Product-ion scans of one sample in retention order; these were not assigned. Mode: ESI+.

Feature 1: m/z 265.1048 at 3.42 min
mzs: [95.0851,98.9753,163.0419,181.0936,197.1128,200.1111,206.1156,211.1400,215.1212,224.1249,225.1198,226.1281,227.1301,233.1299,234.1279,242.1319,254.1443,265.1052]
intensities: [8.0,13.6,9.2,9.7,17.2,6.8,26.4,9.2,51.1,100.0,9.2,7.5,8.0,92.5,14.6,56.7,15.5,57.9]

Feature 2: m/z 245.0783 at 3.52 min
mzs: [86.9570,91.0596,98.0551,120.0813,129.0695,142.0758,157.0877,164.9993,175.0204,191.0755,202.0139,205.1200,211.0368,217.1346,225.0937,228.1027,243.0570,245.0804]
intensities: [6.9,6.9,10.1,17.3,10.5,9.4,7.9,8.3,12.3,11.2,10.5,7.6,7.6,17.3,7.2,11.6,8.3,100.0]

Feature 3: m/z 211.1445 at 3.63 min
mzs: [81.0684,83.0839,84.9566,86.0958,87.0995,114.0834,128.9861,131.0014,135.1093,138.1298,140.1563,153.0705,156.1400,167.1139,183.1532,185.1631,192.1024,211.1451]
intensities: [5.9,5.4,7.1,30.5,5.2,4.6,4.8,3.8,5.7,11.3,5.0,8.0,4.2,3.8,9.4,4.4,5.4,100.0]

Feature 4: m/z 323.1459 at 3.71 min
mzs: [100.0086,123.0471,162.1202,167.0329,179.1026,182.9636,217.0746,233.1785,251.1232,253.0868,265.0916,279.0931,284.1511,300.0043,304.1722,308.2131,317.0939,323.1480]
intensities: [4.0,3.5,2.9,4.3,3.5,3.2,3.3,2.9,7.1,2.9,4.7,3.5,4.2,4.2,2.9,2.9,3.3,100.0]

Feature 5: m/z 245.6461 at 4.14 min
mzs: [98.0563,120.0784,124.0862,143.0663,153.0644,154.0684,169.0491,173.1044,177.0276,197.0901,201.9994,211.9690,214.1570,217.1380,223.1546,230.1412,231.0867,234.1348]
intensities: [22.8,100.0,13.8,9.8,24.4,22.0,12.2,21.1,18.7,16.3,18.7,19.5,22.8,25.2,22.0,8.9,20.3,27.6]

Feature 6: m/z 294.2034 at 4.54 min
mzs: [82.9440,112.0318,137.9156,139.0747,143.9723,148.9888,165.1641,191.0537,201.0046,249.2184,266.1890,267.0002,277.1034,285.9398,292.0912,292.1236,294.2055]
intensities: [5.2,4.2,4.7,6.5,4.2,6.3,6.3,4.4,3.7,5.7,8.1,5.2,3.4,3.9,3.7,6.3,100.0]

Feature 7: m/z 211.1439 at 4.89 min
mzs: [85.9651,86.0930,88.0993,98.0586,125.0629,134.9453,138.1256,140.9511,143.9937,151.1069,166.9933,183.1403,187.1522,188.0259,195.1123,211.1451]
intensities: [2.0,26.0,4.9,11.0,4.3,4.7,6.8,3.1,6.3,4.1,5.8,3.6,4.5,3.6,2.9,100.0]

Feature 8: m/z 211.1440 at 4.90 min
mzs: [80.9469,98.0604,99.0918,114.0827,131.0020,149.9417,154.0503,155.9970,168.1386,169.1556,179.0375,183.1463,184.1504,211.1456]
intensities: [4.2,4.9,4.7,6.4,3.9,2.7,10.1,6.4,4.4,3.9,7.9,4.7,4.7,100.0]

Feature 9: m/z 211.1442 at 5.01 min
mzs: [86.0932,98.0566,111.0891,116.0067,121.0148,135.0801,137.0719,140.0806,148.9810,153.0621,155.1458,156.1556,157.0419,159.8154,180.0797,183.1503,196.0357,211.1458]
intensities: [12.4,10.8,5.3,4.8,3.3,3.7,3.1,4.9,5.7,5.3,2.9,3.7,3.5,3.2,4.0,6.9,4.4,100.0]

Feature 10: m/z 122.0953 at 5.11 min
mzs: [100.9456,105.0684,106.0699,122.0949]
intensities: [3.5,100.0,3.5,25.2]

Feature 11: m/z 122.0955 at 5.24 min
mzs: [79.0202,105.0693,106.0750,122.0968]
intensities: [10.7,100.0,5.2,40.6]

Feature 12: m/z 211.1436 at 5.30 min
mzs: [84.0773,86.1012,97.0651,98.0634,114.0922,117.9947,138.1291,140.1402,155.1561,169.1607,179.9956,183.1457,185.0048,185.1669,193.1014,198.1354,209.1314,211.1453]
intensities: [5.7,7.1,5.7,6.1,5.7,5.0,5.2,6.8,5.9,6.4,6.6,8.4,6.6,11.2,5.2,8.2,5.7,100.0]

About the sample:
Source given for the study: Homo sapiens
Mass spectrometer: maXis
Extract: SPE, 100% methanol elution
Material: culture supernatant
Strain: Lactobacillus gasseri EX336960VC06
Method: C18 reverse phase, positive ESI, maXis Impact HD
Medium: brain heart infusion broth
Setting: anaerobic
Project: HMP cultures full set
Accession: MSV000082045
